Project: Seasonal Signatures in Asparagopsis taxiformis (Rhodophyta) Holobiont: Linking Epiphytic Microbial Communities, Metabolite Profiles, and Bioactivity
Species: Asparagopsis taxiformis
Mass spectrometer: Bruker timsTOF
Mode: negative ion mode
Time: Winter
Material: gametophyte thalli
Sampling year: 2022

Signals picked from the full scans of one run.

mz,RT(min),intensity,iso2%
588.9745,7.27,4.5e3,-
353.2160,7.27,3.5e3,-
681.3532,7.30,3.1e3,-
411.2753,7.32,3.0e3,-
707.3327,7.32,1.5e3,-
679.3383,7.38,4.4e3,-
808.9405,7.38,3.9e3,-
683.3327,7.41,4.5e3,-
379.1926,7.41,4.4e3,-
283.2287,7.41,2.1e3,-
299.2024,7.44,3.8e3,-
598.3323,7.44,2.3e3,-
367.2318,7.46,3.3e3,-
523.3133,7.46,2.6e3,-
307.2286,7.46,2.2e3,-
699.3655,7.48,4.4e3,-
583.3147,7.48,3.3e3,-
485.2911,7.48,2.5e3,-
447.1407,7.48,2.3e3,-
264.8197,7.48,1.4e3,-
243.1969,7.50,3.0e3,-
457.7415,7.50,2.9e3,-
253.2177,7.50,2.1e3,-
903.4783,7.52,1.9e3,-
333.2211,7.52,1.8e3,-
935.5031,7.52,1.7e3,-
867.2715,7.55,4.3e3,-
645.3423,7.57,2.9e3,-
188.9056,7.57,1.2e3,-
901.4623,7.57,1.2e3,-
327.2556,7.62,2.9e3,-
399.1529,7.62,1.5e3,-
401.1507,7.62,1.5e3,-
379.1685,7.64,4.3e3,-
369.3013,7.64,3.4e3,-
487.3070,7.64,2.9e3,-
377.2466,7.66,4.3e3,-
815.4251,7.66,4.1e3,-
170.8452,7.66,2.9e3,-
705.2361,7.68,3.8e3,-
